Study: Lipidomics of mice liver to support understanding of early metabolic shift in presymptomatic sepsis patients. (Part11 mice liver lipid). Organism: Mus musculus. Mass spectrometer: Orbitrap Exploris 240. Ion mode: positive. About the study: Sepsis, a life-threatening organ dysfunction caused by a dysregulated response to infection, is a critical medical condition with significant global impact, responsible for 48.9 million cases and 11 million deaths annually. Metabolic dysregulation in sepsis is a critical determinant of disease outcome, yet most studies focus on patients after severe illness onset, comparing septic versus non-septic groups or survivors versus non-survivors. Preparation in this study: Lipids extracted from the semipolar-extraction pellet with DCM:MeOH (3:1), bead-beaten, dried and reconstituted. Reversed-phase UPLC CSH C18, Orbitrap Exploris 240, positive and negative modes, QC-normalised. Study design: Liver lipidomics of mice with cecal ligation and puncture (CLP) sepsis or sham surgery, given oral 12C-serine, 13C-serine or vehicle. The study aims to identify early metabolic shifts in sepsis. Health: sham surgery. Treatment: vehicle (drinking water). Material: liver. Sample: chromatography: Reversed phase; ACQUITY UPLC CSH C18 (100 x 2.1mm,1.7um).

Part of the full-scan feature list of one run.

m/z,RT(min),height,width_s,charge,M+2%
984.311,9.50,2.7e5,8,-,-
902.514,9.50,2.6e5,15,-,-
1042.485,9.50,2.2e5,12,-,-
864.263,9.50,1.9e5,4,-,-
514.395,9.50,1.7e5,11,-,-
784.639,9.50,1.5e5,12,-,-
874.344,9.51,3.3e5,8,1,-
760.416,9.51,2.6e5,6,-,-
452.395,9.51,1.8e5,12,-,-
212.143,9.51,1.5e5,10,-,-
558.422,9.51,1.5e5,10,-,-
299.062,9.51,1.4e5,7,-,-
896.184,9.52,1.4e6,11,-,-
926.253,9.52,6.5e5,12,-,-
922.216,9.52,4.3e5,8,-,-
982.310,9.52,2.7e5,11,-,-
954.282,9.53,4.5e5,8,1,65
923.219,9.53,4.0e5,9,1,50
499.315,9.53,1.7e5,6,-,-
690.263,9.54,4.0e5,6,-,-
983.311,9.55,2.7e5,8,-,-
596.574,9.59,4.3e5,4,-,-
783.639,9.59,2.1e5,13,-,-
396.332,9.59,1.6e5,9,-,-
331.248,9.59,1.6e5,20,-,-
419.316,9.59,1.5e5,6,-,-
1002.265,9.59,1.4e5,5,-,-
371.241,9.60,4.7e5,21,1,-
597.595,9.60,3.2e5,6,-,-
663.495,9.60,2.2e5,4,-,-
611.608,9.62,1.7e6,9,1,12
1098.012,9.62,9.2e5,5,1,29
862.633,9.62,2.3e5,3,-,-
752.560,9.63,3.1e5,16,-,-
1370.093,9.64,1.2e6,7,1,54
304.300,9.64,3.1e5,47,-,-
930.548,9.64,2.6e5,3,-,-
807.572,9.65,6.7e5,11,2,-
900.571,9.66,1.5e6,13,1,-
768.554,9.66,9.8e5,9,1,-
851.560,9.66,9.0e5,9,-,-
876.504,9.66,6.2e5,11,-,-
424.778,9.67,1.3e6,10,2,-
863.566,9.67,7.9e5,8,2,-
890.540,9.67,6.6e5,5,-,-
1261.876,9.67,5.6e5,5,-,-
831.505,9.67,5.5e5,10,-,-
962.540,9.67,5.4e5,16,-,-
868.654,9.67,5.3e5,4,-,-
837.522,9.67,4.7e5,5,-,-
833.533,9.67,4.3e5,6,-,-
829.576,9.69,1.5e6,7,2,-
820.551,9.69,1.4e6,8,1,-
1228.853,9.69,9.1e5,7,2,-
1234.869,9.69,7.5e5,8,1,-
796.569,9.69,6.7e5,9,-,-
1228.360,9.70,1.3e6,5,1,-
203.081,9.70,8.0e5,9,-,-
1225.347,9.70,6.4e5,9,2,-
202.904,9.70,6.1e5,10,-,-
898.491,9.70,4.8e5,14,-,-
1237.362,9.70,4.4e5,7,-,-
821.593,9.71,1.7e6,9,2,-
830.501,9.71,1.3e6,9,-,-
865.640,9.71,1.2e6,7,1,-
1260.879,9.71,9.8e5,9,-,-
202.647,9.71,6.8e5,8,-,-
898.563,9.71,6.5e5,6,-,-
770.605,9.71,4.7e5,10,-,-
833.638,9.71,4.6e5,7,-,-
202.898,9.71,4.5e5,10,-,-
831.541,9.71,4.3e5,7,-,-
822.594,9.72,1.4e6,7,-,-
821.048,9.72,1.2e6,7,-,-
883.688,9.72,6.8e5,10,-,-
924.269,9.72,5.9e5,7,-,-
810.098,9.72,3.9e5,7,-,-
202.653,9.73,1.3e6,10,-,-
1236.840,9.73,9.0e5,7,-,-
227.450,9.73,4.8e5,10,-,-
794.512,9.73,3.6e5,4,-,-
995.559,9.73,3.5e5,14,-,-
202.775,9.73,2.6e5,7,-,-
1260.371,9.74,9.7e5,7,1,-
1226.367,9.74,8.5e5,9,2,-
1235.373,9.74,6.8e5,9,-,-
720.548,9.74,3.6e5,6,-,-
304.300,9.74,2.9e5,5,-,-
966.561,9.75,8.6e5,15,-,-
869.654,9.75,3.9e5,5,-,-
824.555,9.76,1.0e6,10,-,-
917.557,9.76,7.7e5,14,1,-
994.558,9.76,7.2e5,13,-,-
890.539,9.76,6.1e5,7,-,-
892.543,9.76,5.7e5,11,1,-
438.379,9.77,2.4e5,16,-,-
839.626,9.78,9.1e5,10,-,-
859.603,9.78,7.7e5,8,-,-
868.654,9.78,5.3e5,9,-,-
224.128,9.79,1.0e6,326,-,-
